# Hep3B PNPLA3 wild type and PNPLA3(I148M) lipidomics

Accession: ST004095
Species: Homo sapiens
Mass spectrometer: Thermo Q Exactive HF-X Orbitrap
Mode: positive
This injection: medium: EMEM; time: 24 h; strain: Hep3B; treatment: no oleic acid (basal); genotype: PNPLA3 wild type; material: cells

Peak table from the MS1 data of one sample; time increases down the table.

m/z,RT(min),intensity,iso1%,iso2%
821.522,15.77,8.9e5,-,-
813.261,15.77,7.7e5,62,-
203.423,15.77,7.2e5,-,-
814.569,15.77,6.3e5,-,-
986.885,15.77,6.0e5,-,-
748.621,15.79,5.4e6,46,-
916.678,15.79,2.9e6,59,-
1626.362,15.79,1.4e6,102,69
814.619,15.79,1.4e6,45,-
426.319,15.79,1.2e6,51,-
836.169,15.79,1.1e6,-,-
897.635,15.79,9.4e5,60,-
688.586,15.79,8.2e5,-,-
214.373,15.79,8.2e5,-,-
446.832,15.79,6.0e5,76,-
819.693,15.80,1.3e6,60,-
857.720,15.80,8.3e5,65,-
203.417,15.80,7.9e5,-,-
833.160,15.80,7.5e5,-,-
659.597,15.80,6.6e5,-,-
939.846,15.81,1.7e6,61,-
1444.204,15.81,9.7e5,80,-
971.640,15.81,8.9e5,51,-
626.572,15.81,8.0e5,56,-
813.543,15.81,7.6e5,-,-
813.851,15.81,6.2e5,-,-
796.583,15.83,1.4e6,39,-
633.580,15.83,1.4e6,41,-
631.527,15.83,9.7e5,-,-
827.679,15.84,8.6e5,-,-
750.628,15.84,7.3e5,-,-
1587.280,15.84,6.9e5,102,-
1139.812,15.86,1.2e6,61,-
795.673,15.86,1.0e6,-,-
1148.787,15.86,6.3e5,-,-
1122.787,15.88,5.2e6,73,29
1355.877,15.88,2.6e6,68,36
652.587,15.88,1.1e6,50,-
657.543,15.88,1.0e6,-,-
1372.903,15.88,9.9e5,74,-
1144.770,15.88,7.8e5,78,-
1455.256,15.88,7.6e5,86,-
584.576,15.88,7.0e5,-,-
1252.120,15.88,6.6e5,-,-
664.635,15.89,2.9e6,-,-
664.587,15.89,2.8e6,-,-
748.584,15.89,2.5e6,50,16
669.543,15.89,1.8e6,47,-
658.553,15.89,1.6e6,36,-
605.511,15.89,9.2e5,41,-
1262.170,15.89,8.0e5,-,-
685.516,15.89,7.3e5,-,-
600.556,15.89,6.8e5,-,-
214.375,15.89,6.1e5,-,-
806.648,15.90,6.7e6,48,12
766.655,15.90,5.9e6,50,17
690.603,15.90,1.2e6,-,-
872.640,15.90,1.1e6,43,-
806.939,15.92,1.1e6,-,-
716.620,15.93,8.0e5,-,-
1178.813,15.93,7.6e5,63,-
872.613,15.98,6.0e5,-,-
824.652,15.99,5.3e6,50,-
838.629,15.99,3.8e6,50,-
864.645,15.99,1.9e6,61,-
890.663,15.99,1.1e6,-,-
790.677,16.01,3.8e6,16,-
877.645,16.01,1.0e6,-,-
876.646,16.02,1.1e6,-,-
891.666,16.04,7.9e5,-,-
806.606,16.05,6.1e5,55,-
246.101,16.07,1.2e6,-,-
878.645,16.07,6.0e5,-,-
822.597,16.07,5.9e5,-,-
850.669,16.08,3.8e6,47,21
811.660,16.08,2.0e6,-,-
787.754,16.08,1.0e6,53,-
920.637,16.08,8.7e5,52,32
813.614,16.10,1.0e6,-,-
845.671,16.10,6.7e5,-,-
839.700,16.11,3.4e6,50,18
593.597,16.13,4.2e6,40,8
1361.864,16.13,3.5e6,75,28
648.628,16.13,1.5e6,41,20
670.608,16.13,8.0e5,47,-
787.737,16.13,7.7e5,42,-
960.734,16.13,6.1e5,47,-
1356.908,16.14,5.6e6,76,35
678.650,16.14,1.9e6,42,-
1005.856,16.14,1.1e6,-,-
672.568,16.14,8.4e5,54,-
1442.401,16.14,7.0e5,139,-
892.678,16.16,6.3e6,60,20
615.580,16.16,9.5e5,-,-
794.604,16.16,9.4e5,42,-
794.641,16.16,5.9e5,-,-
832.663,16.17,2.8e6,56,19
646.612,16.17,1.0e6,57,-
708.609,16.17,9.9e5,-,-
664.622,16.17,9.4e5,32,-
630.617,16.17,7.8e5,46,-
781.247,16.17,5.9e5,-,-
716.621,16.17,5.7e5,-,-
810.682,16.19,4.8e6,53,17
792.672,16.19,1.6e6,-,-
793.674,16.19,1.4e6,30,-
918.692,16.19,8.1e5,-,-
690.603,16.20,1.2e6,61,21
1174.778,16.20,1.1e6,57,23
695.558,16.22,1.1e6,48,-
1162.818,16.23,6.8e5,60,-
669.542,16.25,1.8e6,45,-
685.517,16.25,6.0e5,-,-
664.587,16.26,1.3e6,-,-
811.657,16.28,6.2e5,-,-
766.655,16.29,1.6e6,64,20
771.610,16.30,1.1e6,-,-
816.696,16.32,5.0e6,20,3
682.611,16.32,1.5e6,-,-
660.629,16.32,1.4e6,41,-
642.619,16.32,1.2e6,47,-
740.639,16.32,8.7e5,59,-
824.697,16.32,7.6e5,57,-
652.630,16.32,6.5e5,52,-
980.278,16.33,6.7e6,-,-
981.279,16.33,6.7e6,93,59
630.579,16.33,2.5e6,40,10
590.587,16.33,2.3e6,45,-
608.597,16.33,2.3e6,49,-
1007.289,16.33,8.1e5,96,72
801.620,16.35,9.8e5,-,-
745.598,16.35,7.0e5,-,-
707.491,16.35,6.4e5,-,-
866.663,16.41,2.2e6,54,-
990.745,16.41,1.7e6,62,25
716.620,16.41,7.3e5,-,-
939.848,16.42,3.5e6,70,28
868.678,16.42,3.2e6,51,19
846.623,16.42,2.3e6,49,-
956.874,16.42,7.7e5,79,-
661.516,16.44,3.7e6,43,16
1268.095,16.44,3.6e6,78,36
852.643,16.44,1.0e6,57,24
1177.831,16.44,9.9e5,69,24
919.879,16.44,6.3e5,64,-
367.320,16.46,4.8e6,25,-
1294.110,16.46,2.5e6,94,36
540.447,16.46,1.3e6,-,-
1153.829,16.47,5.8e6,66,25
1158.784,16.47,3.4e6,65,26
832.621,16.47,2.6e6,56,22
631.565,16.47,1.7e6,47,-
632.633,16.47,1.5e6,55,-
1118.791,16.47,1.5e6,70,22
1320.126,16.47,7.4e5,-,-
687.533,16.49,2.7e6,34,16
648.628,16.50,2.6e6,46,20
630.618,16.50,2.4e6,45,-
670.608,16.50,1.3e6,-,-
862.630,16.50,1.1e6,65,-
616.602,16.53,7.4e6,48,17
1216.065,16.53,5.9e6,82,33
579.534,16.53,4.3e6,40,10
313.273,16.53,4.0e6,23,-
656.595,16.53,3.6e6,-,-
635.501,16.53,3.5e6,41,12
780.671,16.53,2.6e6,53,17
820.662,16.53,1.8e6,64,14
1253.133,16.53,9.7e5,93,39
678.650,16.53,9.1e5,29,-
1211.110,16.53,8.4e5,91,37
341.305,16.55,6.6e6,21,-
641.591,16.55,4.7e6,24,-
1242.080,16.55,4.6e6,81,39
339.289,16.55,3.3e6,21,-
605.550,16.55,3.3e6,43,-
830.708,16.55,2.0e6,42,15
1237.124,16.55,8.8e5,79,-
965.864,16.55,6.7e5,91,-
703.654,16.56,6.0e5,-,-
826.631,16.61,1.5e6,50,15
732.590,16.61,6.7e5,40,-
1517.420,16.63,7.4e5,130,104
758.606,16.64,1.8e6,53,-
602.584,16.66,7.9e5,49,-
580.602,16.67,4.8e6,39,9
684.650,16.69,1.6e6,35,-
850.630,16.69,1.2e6,40,-
1318.232,16.70,7.5e6,86,41
686.585,16.70,4.2e6,53,15
612.608,16.70,3.3e6,44,10
1296.251,16.70,2.8e6,92,38
676.671,16.70,1.8e6,44,-
654.613,16.70,1.7e6,52,-
830.662,16.70,1.4e6,41,18
264.268,16.70,1.3e6,-,-
1302.245,16.70,1.1e6,80,49
706.681,16.70,7.3e5,64,-
1281.258,16.70,6.6e5,-,-
622.614,16.70,5.9e5,48,-
974.750,16.72,2.5e6,61,18
856.678,16.72,1.6e6,-,-
826.668,16.72,7.4e5,-,-
654.639,16.73,6.1e5,-,-
985.908,16.75,1.4e6,43,-
808.621,16.76,3.0e6,54,-
838.630,16.76,2.5e6,62,24
1011.917,16.76,2.4e6,76,-
989.862,16.76,1.7e6,77,24
1026.950,16.76,6.3e5,-,-
947.911,16.78,3.1e6,71,24
810.682,16.78,1.6e6,55,-
829.696,16.79,2.7e6,24,25
857.682,16.79,7.1e5,-,-
823.666,16.81,2.5e6,58,13
760.621,16.81,6.6e5,47,-
628.599,16.85,3.1e6,40,-
650.656,16.85,1.8e6,45,-
838.712,16.85,1.3e6,41,-
660.569,16.87,1.8e6,42,14
634.613,16.87,8.8e5,43,-
264.268,16.87,6.1e5,-,-
666.652,16.88,5.2e6,42,9
1266.201,16.88,1.4e6,88,37
586.592,16.88,1.0e6,46,15
674.645,16.90,1.3e6,51,-
696.626,16.91,1.1e6,42,-
656.634,16.91,1.0e6,47,-
714.689,16.91,6.1e5,50,-
729.660,16.93,2.5e6,43,9
1076.789,16.93,6.2e5,65,29
1054.297,16.94,3.9e6,103,93
826.628,16.94,6.5e5,41,-
1102.804,16.94,6.4e5,75,30
1082.308,16.94,5.9e5,91,51
828.647,16.97,4.9e6,55,-
636.629,16.99,1.1e6,-,-
662.644,16.99,1.0e6,-,-
644.632,16.99,7.9e5,60,-
800.650,17.00,1.1e6,-,-
799.638,17.00,6.6e5,-,-
751.563,17.04,7.9e5,74,-
1591.439,17.04,7.2e5,112,-
773.621,17.04,6.9e5,-,-
774.634,17.04,6.4e5,-,-
768.671,17.04,6.1e5,-,-
698.608,17.05,7.2e5,-,-
703.568,17.05,6.6e5,47,-
614.622,17.08,5.9e5,-,-
684.612,17.09,1.3e6,-,-
780.626,17.09,5.8e5,50,-
1318.232,17.11,4.3e6,86,46
686.585,17.11,3.0e6,47,15
612.608,17.11,1.8e6,49,-
654.637,17.11,1.6e6,39,-
1296.250,17.11,1.3e6,69,35
876.685,17.13,1.9e6,-,-
944.709,17.13,8.7e5,69,-
383.330,17.13,8.4e5,-,-
262.253,17.13,7.3e5,-,-
723.601,17.18,4.5e6,48,-
662.644,17.23,3.5e6,56,13
684.628,17.23,2.5e6,-,-
749.619,17.23,5.9e5,50,29
644.634,17.25,2.6e6,51,-
624.628,17.25,1.4e6,45,-
727.563,17.25,1.3e6,57,-
646.648,17.25,1.0e6,51,-
706.682,17.25,9.8e5,35,-
722.609,17.25,6.3e5,-,-
877.688,17.26,9.9e5,-,-
876.798,17.26,6.3e5,-,-
776.652,17.28,2.9e6,51,18
896.707,17.28,1.3e6,57,-
892.676,17.28,1.2e6,60,-
874.627,17.29,9.6e5,48,-
866.658,17.29,8.4e5,-,-
797.690,17.29,8.0e5,-,-
711.627,17.29,7.1e5,55,-
672.623,17.29,6.2e5,-,-
650.642,17.31,1.4e6,40,-
803.674,17.31,1.0e6,25,-
878.659,17.32,2.9e6,59,23
808.933,17.32,1.0e6,-,-
822.551,17.32,1.0e6,-,-
984.904,17.34,4.5e6,84,-
1011.916,17.34,4.4e6,75,32
989.860,17.34,3.2e6,69,23
918.693,17.34,1.8e6,58,-
947.910,17.35,5.3e6,66,24
1026.945,17.35,8.4e5,-,-
384.325,17.35,7.8e5,39,-
214.372,17.35,6.0e5,-,-
920.708,17.37,2.5e6,64,21
703.566,17.37,1.4e6,55,19
696.593,17.37,1.3e6,45,-
698.607,17.37,1.1e6,-,-
874.657,17.37,9.4e5,-,-
905.670,17.37,8.0e5,53,-
1025.932,17.37,6.1e5,-,-
369.351,17.38,2.5e6,31,-
701.547,17.38,1.2e6,-,-
725.616,17.38,1.1e6,43,-
668.654,17.38,8.0e5,55,-
293.211,17.38,7.2e5,-,-
852.684,17.40,4.3e6,51,16
620.633,17.41,4.4e6,49,11
815.629,17.41,1.1e6,-,-
642.615,17.41,8.2e5,47,-
664.672,17.41,6.5e5,-,-
680.666,17.42,3.6e6,-,-
878.700,17.42,9.1e5,67,-
875.660,17.42,6.2e5,-,-
1129.316,17.44,3.1e6,88,64
1128.314,17.44,2.7e6,-,-
828.646,17.44,2.5e6,55,-
674.584,17.44,1.8e6,38,14
648.627,17.44,8.3e5,-,-
1294.231,17.44,7.2e5,86,-
571.461,17.46,7.1e5,-,-
624.628,17.46,7.1e5,39,-
1283.157,17.49,6.7e6,91,43
1310.167,17.49,2.3e6,96,48
668.617,17.49,2.0e6,-,-
1288.111,17.49,2.0e6,86,41
1246.161,17.50,2.4e6,88,40
673.574,17.50,1.4e6,-,-
694.634,17.50,1.1e6,53,-
818.662,17.51,2.0e6,-,-
600.608,17.51,9.3e5,44,-
383.330,17.53,7.3e5,-,-
826.713,17.56,9.1e5,-,-
995.910,17.56,7.4e5,61,30
1005.856,17.58,7.9e5,-,-
656.631,17.59,3.1e6,43,-
678.687,17.59,2.1e6,40,8
819.666,17.59,1.1e6,-,-
647.558,17.62,1.5e6,41,-
642.603,17.62,7.9e5,47,-
894.694,17.63,2.5e6,58,-
662.644,17.63,1.7e6,-,-
644.634,17.63,1.2e6,50,-
822.673,17.65,2.4e6,56,-
854.659,17.65,1.9e6,56,-
816.650,17.66,1.3e6,57,-
786.637,17.66,7.0e5,37,-
676.660,17.70,3.1e6,52,15
698.642,17.70,2.4e6,48,14
720.697,17.70,6.5e5,57,-
658.649,17.71,2.1e6,59,-
860.734,17.71,6.8e5,69,-
1739.477,17.71,6.1e5,85,89
630.616,17.73,2.3e6,48,-
652.673,17.73,1.2e6,43,-
865.689,17.73,6.2e5,59,-
672.626,17.74,1.8e6,51,-
638.647,17.78,7.4e5,44,-
1030.804,17.81,1.4e6,60,-
1056.820,17.81,1.1e6,71,25
577.518,17.82,7.2e5,49,-
745.656,17.84,6.0e6,52,-
760.692,17.85,7.7e5,58,-
1203.335,17.87,3.4e6,102,70
1202.334,17.87,2.7e6,-,-
656.629,17.88,2.7e6,51,11
678.687,17.88,2.2e6,50,-
383.330,17.88,1.3e6,-,-
696.592,17.88,8.1e5,43,-
1322.263,17.90,6.9e6,92,39
614.623,17.90,4.8e6,44,14
1300.281,17.90,4.2e6,96,46
688.600,17.90,3.9e6,48,13
856.676,17.90,1.8e6,44,-
264.268,17.90,1.8e6,-,-
1306.272,17.90,1.5e6,75,36
282.279,17.90,1.0e6,17,-
708.697,17.90,9.2e5,-,-
1284.287,17.90,9.1e5,92,54
884.710,17.90,6.5e5,-,-
709.717,17.90,6.2e5,55,-
829.716,17.91,4.9e6,56,16
858.692,17.91,9.5e5,62,19
854.658,17.91,9.0e5,-,-
840.728,17.93,1.2e6,-,-
735.569,17.97,1.6e6,45,20
721.580,18.00,6.6e5,53,-
888.764,18.03,6.6e5,84,-
893.721,18.05,6.0e5,-,-
852.644,18.08,8.6e5,43,-
676.660,18.09,1.4e6,46,-
698.642,18.09,1.0e6,49,-
658.649,18.09,8.8e5,47,-
995.911,18.11,1.4e6,60,26
646.650,18.11,1.2e6,53,-
664.662,18.13,1.7e6,-,-
271.151,18.13,1.3e6,-,-
1362.943,18.16,1.9e6,81,38
759.672,18.16,1.4e6,-,-
839.665,18.17,6.2e6,60,18
817.610,18.17,5.0e6,67,20
